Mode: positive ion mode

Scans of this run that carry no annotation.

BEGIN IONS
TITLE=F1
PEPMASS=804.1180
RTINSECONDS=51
183.0989 999
181.0841 198
184.1019 116
644.0090 116
183.0668 28
417.4771 27
645.0120 23
722.9841 20
449.0383 20
610.4310 20
779.9013 20
289.0190 19
362.8853 19
613.1525 19
435.9018 18
441.1589 18
468.0386 18
347.0279 17
END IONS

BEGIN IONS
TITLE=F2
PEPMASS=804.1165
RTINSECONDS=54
183.0979 999
181.0836 277
644.0125 105
184.1022 89
645.0264 54
427.0179 34
325.9844 32
636.6653 31
336.8657 30
451.3633 30
643.9667 30
173.0091 29
632.5956 28
351.0607 27
434.4897 27
182.0894 26
488.5362 26
568.3565 26
END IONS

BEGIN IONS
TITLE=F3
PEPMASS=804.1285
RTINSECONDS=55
183.0978 999
181.0837 436
644.0125 172
184.1003 129
399.0165 74
622.0264 66
593.1016 57
449.7671 55
488.9382 46
180.0907 44
385.8733 44
441.1451 44
602.0307 44
645.0094 41
276.9793 39
351.1298 38
492.5626 35
387.2957 33
END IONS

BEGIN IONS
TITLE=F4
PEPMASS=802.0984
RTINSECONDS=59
183.0985 999
181.0827 818
182.0862 165
622.0477 112
644.0174 101
645.0072 75
705.9957 75
602.0454 60
179.0614 57
288.0612 57
513.9637 57
640.1202 57
734.9223 57
221.0330 55
491.5932 55
508.3855 55
290.9280 53
314.9995 51
END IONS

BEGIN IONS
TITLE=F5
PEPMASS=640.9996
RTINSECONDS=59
623.0000 999
194.9116 906
487.2264 837
433.9691 720
206.9666 697
577.0809 697
335.0515 674
357.1187 651
416.0297 651
382.9253 627
437.9536 581
603.0135 581
602.0164 558
472.0150 534
641.0082 534
459.9024 488
479.9478 488
503.0780 488
END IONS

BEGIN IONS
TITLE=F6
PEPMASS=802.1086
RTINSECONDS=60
183.0996 999
181.0853 753
182.0856 195
644.0200 156
184.1021 100
483.9068 85
424.0273 77
506.0926 67
292.9208 61
539.0127 59
201.1037 56
411.8857 56
470.8875 56
222.1005 54
389.0300 54
400.0172 54
456.0214 54
215.0713 51
END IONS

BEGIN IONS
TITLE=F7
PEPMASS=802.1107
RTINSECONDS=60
181.0845 999
183.0940 423
644.0170 167
464.5544 89
622.0260 89
556.5122 78
645.0193 78
632.8623 70
500.9066 68
601.9874 65
634.6937 65
361.9786 63
394.9048 63
249.0440 57
409.0561 57
705.9715 57
331.9523 55
513.8965 55
END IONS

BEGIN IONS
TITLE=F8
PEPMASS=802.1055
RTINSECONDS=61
181.0836 999
183.1016 828
644.0142 358
643.9698 135
527.0223 100
456.0083 93
666.0244 93
703.9111 93
488.0204 90
705.9778 90
367.9796 81
182.0852 77
550.8715 77
623.4787 77
266.8476 74
145.0555 71
488.8400 71
607.8551 71
END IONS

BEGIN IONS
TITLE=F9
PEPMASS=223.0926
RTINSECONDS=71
223.0928 999
178.1221 88
219.0573 85
124.0428 82
135.0846 79
201.0080 76
179.0380 67
159.9749 61
206.0777 55
134.9404 52
197.0331 52
END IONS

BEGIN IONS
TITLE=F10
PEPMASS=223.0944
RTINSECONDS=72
223.0911 999
139.1120 111
201.0400 108
200.9765 87
155.0717 64
163.0588 64
205.1035 64
154.9403 54
END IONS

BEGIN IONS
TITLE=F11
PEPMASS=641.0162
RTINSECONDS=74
338.9446 999
602.0338 971
309.0456 810
311.9486 756
376.9689 702
384.9225 648
401.1547 648
470.5194 621
501.9986 621
457.0963 594
518.0162 594
568.0958 594
249.9375 567
455.9829 567
422.0371 540
538.0242 540
212.9135 513
481.0551 459
END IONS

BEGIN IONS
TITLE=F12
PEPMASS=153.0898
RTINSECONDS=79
153.0894 999
140.0381 178
135.0429 161
136.0764 115
134.9371 106
110.0136 103
132.0016 103
109.0330 100
138.0426 95
99.0258 89
128.0184 80
129.9741 80
129.0214 77
139.0539 77
151.0449 75
95.0468 72
107.0832 69
111.0828 69
END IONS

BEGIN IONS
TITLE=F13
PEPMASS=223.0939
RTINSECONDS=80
223.0936 999
208.9389 122
189.1314 98
151.0957 95
147.0804 81
178.0561 78
205.0827 75
152.9960 66
86.0970 63
181.0462 63
134.9419 60
END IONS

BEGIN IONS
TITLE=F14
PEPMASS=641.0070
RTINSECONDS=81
641.0010 999
602.0246 617
622.0276 548
443.4657 323
202.9509 294
501.9973 294
434.9078 274
493.0960 274
312.9138 255
278.9368 245
288.0066 215
500.0021 215
500.0662 215
247.0104 206
403.0305 206
488.9609 206
416.9246 196
469.0647 196
END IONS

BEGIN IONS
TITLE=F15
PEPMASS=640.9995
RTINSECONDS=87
641.0048 999
602.0382 456
189.9380 380
97.0305 369
510.0106 348
537.5563 348
224.0418 337
602.0062 337
514.9933 304
591.5258 304
246.9210 282
499.9773 282
621.9818 282
403.3735 271
459.0770 271
601.9742 271
226.9565 261
322.8282 261
END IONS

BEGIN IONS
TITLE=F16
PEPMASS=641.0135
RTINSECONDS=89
641.0091 999
602.0130 515
215.0275 434
181.0142 343
537.5498 323
529.1702 293
184.9783 282
261.1342 282
604.7897 272
482.0053 252
498.5746 252
301.0378 242
472.1104 242
485.5078 242
603.8148 242
482.9041 232
533.0065 232
252.9817 222
END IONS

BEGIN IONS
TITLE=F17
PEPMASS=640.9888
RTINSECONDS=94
602.0162 999
522.0155 654
466.8456 527
491.1322 472
534.4886 472
351.0527 454
450.8870 454
602.8733 454
237.0610 436
622.0203 436
457.6523 418
582.0082 418
207.9496 400
376.0456 381
586.9738 381
265.9418 363
487.1265 363
284.0826 345
END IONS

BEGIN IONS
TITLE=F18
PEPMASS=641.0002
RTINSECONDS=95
641.0048 999
602.0225 911
603.0244 336
340.9030 296
455.9763 288
539.1058 216
272.9052 208
369.9950 208
414.0517 208
267.9422 192
192.2129 184
494.8568 176
551.0275 176
203.0460 168
310.9381 168
331.0522 160
447.0167 160
479.1028 160
END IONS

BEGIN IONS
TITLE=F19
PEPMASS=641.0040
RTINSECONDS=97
640.9999 999
451.0418 420
301.0411 401
265.1210 364
399.0626 299
139.0393 280
466.0841 280
183.9542 252
354.9888 243
231.8558 205
341.0909 205
565.5398 205
311.0386 196
428.8688 196
549.4778 196
100.9721 187
542.0026 187
290.0040 177
END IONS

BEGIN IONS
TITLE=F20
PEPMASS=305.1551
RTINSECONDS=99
305.1556 999
137.0547 138
207.0635 43
171.0995 33
277.9243 32
173.0316 31
201.0448 30
186.9684 29
209.9681 25
127.0355 23
289.1386 22
189.1291 20
209.0683 19
303.1171 19
181.0665 17
END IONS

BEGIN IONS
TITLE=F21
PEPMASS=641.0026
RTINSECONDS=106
602.0161 999
267.0581 937
303.0308 897
281.0087 754
577.6053 673
321.0396 652
466.0291 571
582.0031 571
439.1104 550
379.0419 510
558.0234 510
425.0083 489
125.9859 469
369.0905 469
492.9992 469
494.9735 469
540.0277 469
359.0741 449
END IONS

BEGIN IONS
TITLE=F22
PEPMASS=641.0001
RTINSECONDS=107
331.1180 999
398.0563 677
400.0271 525
311.9499 508
468.5470 508
245.0645 474
391.0792 474
557.9136 457
218.9380 440
389.1155 423
275.0747 406
485.9318 372
581.9682 372
596.8017 372
634.7159 372
260.0496 339
363.0322 339
622.0622 339
END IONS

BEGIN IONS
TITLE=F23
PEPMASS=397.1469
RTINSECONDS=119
397.1470 999
234.0915 130
395.1448 120
306.0115 104
395.2043 101
304.9995 98
395.0750 89
271.0212 85
187.0472 82
279.1191 82
309.0711 79
326.8152 79
351.0972 79
325.8697 73
264.1394 70
235.0925 66
281.0107 57
184.0721 54
END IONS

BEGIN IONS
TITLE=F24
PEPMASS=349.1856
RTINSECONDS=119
349.1837 999
185.0782 482
153.0541 172
186.0838 99
170.0563 94
125.0568 88
154.0608 87
247.0336 75
329.0865 66
147.0196 53
155.0632 51
198.0908 46
139.0378 43
287.0565 43
165.0479 41
166.0688 41
331.0781 39
185.0394 37
END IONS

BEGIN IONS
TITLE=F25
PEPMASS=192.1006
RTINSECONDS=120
192.1008 999
135.0796 122
164.0616 99
145.0175 93
172.0761 86
133.1013 79
135.0344 79
119.0415 69
179.0359 69
150.0887 63
133.0676 60
179.0869 56
169.9458 53
END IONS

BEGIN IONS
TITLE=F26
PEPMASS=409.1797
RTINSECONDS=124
409.1823 999
365.1465 133
331.0548 125
333.1726 92
125.0962 75
277.1309 75
360.8326 75
227.0540 72
329.1417 72
124.9902 69
181.0446 69
183.0647 69
263.0566 69
381.1490 69
113.0704 64
407.0445 64
405.0463 61
363.1296 58
END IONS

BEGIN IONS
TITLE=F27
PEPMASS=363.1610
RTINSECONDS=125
363.1638 999
109.0239 88
345.0383 75
174.0857 72
277.0967 72
271.9454 70
179.0887 67
167.1077 65
247.0887 62
288.9718 60
191.0212 57
209.0767 54
306.9662 54
215.0866 52
275.1184 49
207.0690 47
305.1569 41
END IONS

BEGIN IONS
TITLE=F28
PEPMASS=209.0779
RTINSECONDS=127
209.0785 999
96.0903 132
149.0670 116
109.0675 110
180.0506 106
202.9462 64
153.9500 58
END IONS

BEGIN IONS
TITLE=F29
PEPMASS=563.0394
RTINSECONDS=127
293.0117 999
311.0250 153
295.0122 148
295.1493 116
294.0189 106
561.1484 90
281.1389 81
243.1166 76
271.0349 76
282.1796 72
290.0024 72
297.1286 67
239.0490 62
263.0511 60
295.0553 60
450.1286 60
399.8872 58
493.0152 58
END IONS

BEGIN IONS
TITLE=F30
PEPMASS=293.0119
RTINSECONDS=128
293.0130 999
242.0542 137
109.0648 79
205.0365 79
262.0728 79
277.1336 79
171.1237 76
281.9261 71
258.1556 69
139.0300 61
271.0334 61
183.0994 58
164.0803 55
245.0702 55
253.0311 55
160.9901 53
287.8110 53
291.0974 53
END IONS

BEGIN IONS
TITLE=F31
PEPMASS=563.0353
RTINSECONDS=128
293.0132 999
271.0304 147
311.0212 106
294.0140 82
295.1447 81
273.0344 57
540.9935 47
159.0798 46
225.0770 38
303.0881 38
457.9600 37
279.1125 35
293.1486 35
375.0676 35
398.1658 35
486.5257 34
263.1182 32
291.1188 32
END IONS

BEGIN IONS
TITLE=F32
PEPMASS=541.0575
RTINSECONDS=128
271.0334 999
156.0090 329
272.0246 143
273.0291 76
271.1209 61
267.1411 58
236.0707 56
297.1317 49
257.1017 48
272.0621 48
271.0000 44
247.9340 42
115.8560 40
157.0107 40
158.0048 38
273.1479 38
429.0319 38
343.1096 37
END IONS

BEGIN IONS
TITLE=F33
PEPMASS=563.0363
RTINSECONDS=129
293.0122 999
294.0152 209
271.0386 112
295.0166 96
385.1629 80
419.0690 75
297.1403 71
360.0009 68
249.0904 66
307.1699 66
335.1655 64
485.9770 61
260.0005 59
291.1286 59
505.9953 59
257.0714 57
453.7195 57
295.1513 55
END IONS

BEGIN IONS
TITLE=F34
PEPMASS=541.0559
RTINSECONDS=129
271.0314 999
156.0107 455
272.0370 151
120.1068 100
273.0265 68
326.9887 67
253.1062 54
269.1335 50
288.0309 47
267.1256 40
538.1840 39
436.0398 37
487.0219 37
158.0060 34
427.1499 34
268.1601 31
92.0603 30
259.0875 29
END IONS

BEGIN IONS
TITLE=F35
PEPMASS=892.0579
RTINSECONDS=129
622.0284 999
271.0285 456
156.0105 175
623.0287 166
558.0142 119
272.0339 116
540.0125 88
624.0278 53
273.0242 50
393.1027 42
344.9986 41
476.0146 34
477.9812 34
622.1281 34
413.9671 33
393.9798 29
599.0040 29
731.7415 29
END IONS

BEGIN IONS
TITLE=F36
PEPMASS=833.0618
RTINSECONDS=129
293.0122 999
294.0154 336
209.0769 161
167.0255 97
685.8412 87
363.0114 85
561.1667 82
668.4841 79
569.0390 74
314.9982 72
562.1663 72
669.1607 72
562.9993 69
563.0770 67
295.1496 64
345.0107 61
727.9337 61
285.0338 59
END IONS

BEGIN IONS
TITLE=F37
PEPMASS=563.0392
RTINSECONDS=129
293.0142 999
294.0211 165
295.0150 132
271.0270 116
311.0178 70
270.9918 67
345.0086 62
424.9909 43
293.1386 40
297.1268 34
308.9785 34
492.5359 34
560.1569 33
313.0218 31
437.1144 31
468.0344 31
312.9827 30
156.0066 29
END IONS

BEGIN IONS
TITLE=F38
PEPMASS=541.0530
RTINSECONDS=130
271.0315 999
156.0092 332
272.0346 159
273.0313 156
158.0069 68
267.1177 64
269.1331 64
283.1553 62
268.1179 52
269.0946 50
270.9916 48
363.0225 48
285.0466 34
424.0701 34
469.2445 33
181.0531 32
242.0240 32
349.0864 32
END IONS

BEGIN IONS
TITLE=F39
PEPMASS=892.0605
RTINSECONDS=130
622.0282 999
271.0321 559
623.0267 120
156.0113 115
273.0294 100
540.0128 58
272.0315 51
475.9872 47
273.0553 43
558.0130 41
250.9071 30
495.9870 29
293.0145 28
415.9749 28
267.1021 25
405.8056 25
480.1778 24
293.9759 22
END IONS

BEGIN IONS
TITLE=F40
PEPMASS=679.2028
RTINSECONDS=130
409.1801 999
410.1891 205
411.1817 185
410.0760 98
597.3574 81
526.3334 76
383.1269 74
647.4037 74
677.2557 72
390.7440 70
541.6855 68
208.1408 65
264.1566 65
528.2428 63
249.1121 59
589.8458 59
271.7091 55
363.0207 55
END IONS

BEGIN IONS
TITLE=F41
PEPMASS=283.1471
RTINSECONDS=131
283.1513 999
281.1342 117
235.0370 96
265.1370 87
220.9931 70
259.0172 70
211.0752 64
225.0768 64
165.0166 55
207.0955 55
223.0871 55
249.1512 55
258.0688 47
END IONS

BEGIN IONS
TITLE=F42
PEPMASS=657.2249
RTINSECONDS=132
271.0306 999
156.0090 310
273.0297 133
364.0218 106
267.0489 97
207.1381 95
395.1860 92
350.7052 85
344.9963 83
272.0395 79
245.0332 77
254.0149 77
363.1029 77
649.7191 77
639.8525 74
345.9951 67
381.1906 67
466.1957 65
END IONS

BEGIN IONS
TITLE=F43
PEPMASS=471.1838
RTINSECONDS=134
471.1861 999
469.1744 471
279.1470 115
234.0875 101
424.1749 92
201.0395 87
275.1021 78
394.4295 78
232.0681 75
322.9480 75
407.1917 75
469.2379 75
79.0159 72
339.1771 72
357.2059 72
196.0125 69
281.0616 69
283.1435 66
END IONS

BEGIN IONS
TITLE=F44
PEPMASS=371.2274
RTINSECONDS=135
371.2303 999
133.0847 826
89.0591 498
177.1099 342
283.1725 245
358.0128 231
338.0060 153
369.1772 111
90.0673 103
276.9828 95
240.1432 92
271.0284 86
256.1086 81
204.0759 75
227.1022 75
136.9905 72
348.0046 70
238.0368 67
END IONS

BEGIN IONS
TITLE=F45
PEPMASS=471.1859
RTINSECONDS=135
471.1834 999
469.2040 218
243.0859 85
379.1050 85
277.1141 83
267.0686 64
156.0704 62
441.1739 62
219.0618 54
261.1000 54
426.6780 53
234.0840 51
438.1511 51
219.0151 49
308.1428 49
281.0638 47
456.1594 47
184.0952 45
END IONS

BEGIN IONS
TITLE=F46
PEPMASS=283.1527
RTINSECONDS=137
283.1505 999
265.1416 289
281.1340 162
268.0817 75
274.0552 62
163.0537 60
270.1631 60
173.0934 56
180.0418 56
155.1147 52
248.1259 50
207.0249 48
246.0646 48
225.0423 46
153.0585 44
163.0715 44
225.1119 42
99.0392 39
END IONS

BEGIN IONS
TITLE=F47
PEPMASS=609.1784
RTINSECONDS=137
609.1761 999
446.1416 467
205.0470 318
361.0463 116
429.1334 110
181.0910 101
250.0382 101
253.0676 101
223.0725 92
371.9986 92
470.1577 89
261.0509 86
289.1691 86
275.0451 83
385.0858 83
606.2239 83
163.0744 74
323.1127 74
END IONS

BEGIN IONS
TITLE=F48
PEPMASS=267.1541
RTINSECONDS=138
221.0792 999
255.0641 949
249.1151 824
250.0750 824
254.0695 674
115.0514 625
191.0743 574
242.9924 574
119.0815 549
99.0422 524
243.0645 524
176.0801 500
243.9189 500
164.1148 475
126.0507 450
141.1592 450
215.0621 450
220.0135 425
END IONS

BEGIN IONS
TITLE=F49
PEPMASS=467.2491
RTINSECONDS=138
467.2461 999
211.0712 604
257.0826 418
127.0409 218
258.0907 218
167.0716 213
211.0109 136
221.0625 127
271.0441 127
86.0928 123
227.1725 118
255.0522 118
278.8899 118
153.0400 114
269.1732 114
216.9968 104
226.1401 104
356.1926 104
END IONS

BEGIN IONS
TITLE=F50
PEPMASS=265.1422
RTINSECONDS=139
265.1423 999
159.0763 251
230.0649 236
217.1253 162
247.1584 162
93.0673 157
220.0493 157
225.0840 143
247.1355 138
207.0748 133
135.1165 128
193.0842 128
198.9923 128
187.1066 123
213.0040 118
109.0629 113
159.1115 113
213.0716 113
END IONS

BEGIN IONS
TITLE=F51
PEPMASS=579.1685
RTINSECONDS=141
579.1670 999
314.0759 163
365.0923 135
484.5798 127
192.0883 94
210.0662 86
315.1256 86
404.0307 86
335.0789 77
465.4437 77
212.0454 75
235.0702 75
301.0355 75
335.1471 72
389.1093 72
456.6710 72
267.1495 69
545.1365 69
END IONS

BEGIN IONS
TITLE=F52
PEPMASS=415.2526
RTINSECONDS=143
415.2503 999
133.0845 929
177.1138 607
89.0578 501
221.1393 349
367.1111 163
181.0748 133
251.1191 116
265.1617 106
216.1222 100
260.0614 100
334.9772 100
163.0763 96
182.9968 96
413.2310 96
81.0712 93
131.0670 93
154.0883 93
END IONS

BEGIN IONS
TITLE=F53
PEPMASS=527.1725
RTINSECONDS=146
527.1765 999
267.1576 212
525.2627 166
467.2490 145
317.0809 139
283.1824 118
251.0748 106
156.0084 97
233.0864 91
85.0259 85
247.1342 85
269.1736 85
139.0313 82
195.0553 82
205.0708 82
283.1449 82
271.1185 79
281.1316 79
END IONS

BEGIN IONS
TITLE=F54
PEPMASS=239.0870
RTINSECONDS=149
239.0881 999
199.0598 103
159.0468 85
188.0879 80
217.0782 77
173.9538 74
134.0871 72
109.0735 61
177.0531 61
222.1553 61
235.0809 56
172.9923 53
237.1493 53
151.1063 48
97.0988 42
END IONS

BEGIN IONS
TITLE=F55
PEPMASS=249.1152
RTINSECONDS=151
249.1142 999
227.1029 173
125.0818 94
143.0512 94
177.0592 91
131.0861 82
174.0629 82
189.0990 76
219.1012 73
205.0856 70
139.0500 67
188.0856 64
217.0814 64
187.1497 58
201.0416 58
164.0335 51
175.0554 51
191.0210 51
END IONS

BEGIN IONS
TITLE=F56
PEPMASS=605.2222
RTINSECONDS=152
605.2238 999
602.2076 167
602.7301 60
323.1432 57
291.1249 55
430.0302 52
485.6522 48
376.9955 47
285.0209 46
360.1014 43
218.0502 42
405.8865 42
447.1457 42
590.2258 41
247.1104 38
554.2409 37
437.0929 34
492.0508 34
END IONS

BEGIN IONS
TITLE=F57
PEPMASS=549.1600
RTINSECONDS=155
549.1617 999
547.1196 128
337.0687 106
267.1629 91
282.0561 91
178.0574 84
394.1284 84
192.0235 81
279.1189 76
307.1420 69
371.0871 69
86.0909 67
307.0688 67
251.1255 64
440.1649 64
488.1117 64
267.1149 62
308.1533 62
END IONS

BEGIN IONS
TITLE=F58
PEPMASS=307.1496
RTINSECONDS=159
307.1486 999
305.1371 355
249.1096 258
273.0451 134
225.0011 128
291.1148 112
218.0125 106
152.0575 84
224.0535 84
179.1052 72
289.1370 72
291.1545 72
193.0912 68
247.0947 68
258.9964 68
284.0473 68
183.1152 65
265.1311 65
END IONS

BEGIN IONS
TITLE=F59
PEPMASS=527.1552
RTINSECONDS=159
525.2881 999
283.1502 145
527.1547 117
265.1366 102
365.0970 50
266.1221 45
181.1024 39
421.4831 39
235.1192 38
267.1658 37
158.9986 36
427.1694 36
437.1260 36
124.0444 32
174.0883 32
286.1527 32
203.0361 30
167.0684 29
END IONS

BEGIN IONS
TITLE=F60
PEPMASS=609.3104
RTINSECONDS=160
609.3067 999
302.9727 128
101.0566 121
309.1233 121
349.1573 118
523.2957 112
310.1380 106
328.0927 106
266.0251 103
351.1773 103
307.1485 100
607.1831 100
272.0651 96
548.7117 87
151.0742 84
205.0958 84
225.1418 84
370.9754 84
END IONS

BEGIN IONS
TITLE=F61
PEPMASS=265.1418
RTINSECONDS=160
265.1429 999
210.0827 147
167.0671 127
234.0745 114
141.1015 110
145.1001 110
216.0305 104
229.1190 104
260.0894 104
205.1379 90
207.1278 80
233.0703 77
249.1249 77
227.0470 74
242.0581 74
153.0904 70
182.0210 70
262.0074 63
END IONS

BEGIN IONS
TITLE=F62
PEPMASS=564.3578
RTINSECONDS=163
564.3624 999
547.3306 664
548.3378 392
177.1132 294
133.0877 253
89.0618 205
267.1625 199
323.1447 171
131.0724 133
301.1297 130
343.1075 126
307.1517 120
279.1279 117
371.2326 114
265.1709 98
401.1572 98
281.1372 95
181.0544 92
END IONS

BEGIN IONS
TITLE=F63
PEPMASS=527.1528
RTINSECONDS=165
525.2286 999
527.1569 507
267.1614 329
365.0979 157
366.0970 110
397.2159 91
236.0723 83
282.9672 72
237.0731 68
385.0984 68
506.3333 68
282.1199 66
422.1664 66
434.6701 64
85.0631 59
418.1806 59
427.0847 59
471.1817 59
END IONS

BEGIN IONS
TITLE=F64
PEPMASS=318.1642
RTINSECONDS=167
318.1658 999
181.0498 178
161.0997 53
298.1053 50
129.0509 45
258.1199 45
147.0775 43
259.1338 43
286.1193 43
189.0132 40
250.9352 40
291.1120 38
197.0456 37
203.0580 37
271.0269 37
89.0570 33
127.0393 33
151.0764 33
END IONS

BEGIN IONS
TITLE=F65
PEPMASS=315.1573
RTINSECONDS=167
315.1589 999
207.0535 185
181.0510 162
271.1306 148
161.0640 114
293.0667 97
293.1406 94
295.1199 94
131.0222 91
158.1150 91
139.0487 88
174.0801 88
212.0769 88
218.1087 88
230.1236 88
305.1257 88
144.0744 79
151.0361 79
END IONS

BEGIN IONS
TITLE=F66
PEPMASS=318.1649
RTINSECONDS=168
318.1634 999
241.1031 105
316.1681 102
151.0714 94
193.0188 86
206.0843 86
189.0514 77
229.0004 77
315.6590 77
111.0849 75
235.1223 75
291.9325 69
257.1024 66
309.1047 66
316.6619 66
233.0312 63
252.9973 63
299.0913 63
END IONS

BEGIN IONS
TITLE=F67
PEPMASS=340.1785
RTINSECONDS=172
340.1789 999
338.1656 73
180.8837 65
81.0696 62
297.1365 62
273.0887 56
225.1039 53
143.1024 51
106.0280 49
137.0950 49
145.0755 49
254.1277 49
181.0780 47
155.1021 45
188.0251 45
323.2093 45
334.9625 45
166.1256 44
END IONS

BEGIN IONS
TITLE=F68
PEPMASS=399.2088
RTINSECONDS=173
399.2094 999
397.2133 179
211.0993 91
279.1090 89
318.0725 85
225.0858 81
261.1040 79
89.0585 74
183.0450 70
167.0695 68
128.1227 66
379.1792 66
131.9749 64
264.0791 62
301.0894 62
330.1129 62
145.0168 60
159.0404 60
END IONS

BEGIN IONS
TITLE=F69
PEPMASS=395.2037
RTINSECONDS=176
395.2027 999
393.1861 202
167.0688 159
370.1744 65
168.0706 56
393.2314 42
300.1570 38
358.2127 36
181.0838 33
211.1015 31
269.0776 31
310.0705 30
371.1752 30
191.0780 25
212.1721 25
231.0721 25
245.0611 25
266.1023 25
END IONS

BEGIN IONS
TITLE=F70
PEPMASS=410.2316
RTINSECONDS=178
89.0578 999
393.2288 999
204.0790 892
225.1136 713
163.1001 642
366.2133 642
391.2262 642
408.1610 624
183.1118 607
172.0517 588
167.0746 571
199.1091 571
408.2008 571
321.1143 535
269.1429 517
219.0425 500
375.1883 500
383.2137 500
END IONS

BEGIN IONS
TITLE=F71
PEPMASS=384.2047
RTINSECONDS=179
384.2046 999
382.1928 178
381.6976 86
205.1291 63
152.1161 61
155.0718 58
380.2198 55
217.0999 52
250.0005 52
373.7265 45
251.0821 43
332.2087 43
164.0678 40
165.0938 40
179.1055 40
215.0564 40
366.1954 40
313.1194 38
END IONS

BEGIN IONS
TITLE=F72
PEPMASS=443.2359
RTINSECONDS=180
443.2355 999
441.2380 103
440.7252 85
440.2330 58
437.0501 41
240.1018 35
433.2452 34
291.1289 31
401.0577 29
181.0956 28
189.0407 28
303.1020 28
283.1687 25
418.2188 25
181.0619 24
373.1229 24
85.0281 23
223.1134 23
END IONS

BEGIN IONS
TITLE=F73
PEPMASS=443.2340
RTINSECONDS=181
443.2365 999
440.2265 67
153.0910 65
123.0802 60
432.7554 55
287.0791 48
441.2179 47
133.0694 44
219.0952 42
85.0641 41
139.0501 41
291.0961 39
440.7122 39
379.1623 38
269.1055 37
363.1249 37
280.0925 36
373.1159 36
END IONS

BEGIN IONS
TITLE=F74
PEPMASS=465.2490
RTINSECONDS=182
465.2503 999
462.7493 130
462.2434 122
454.2614 65
463.2354 49
123.0427 46
447.2314 42
89.0576 37
429.2304 37
422.1789 34
447.2636 33
303.0262 29
418.7244 29
133.0261 28
285.2019 28
301.0865 27
448.3139 26
291.1650 25
END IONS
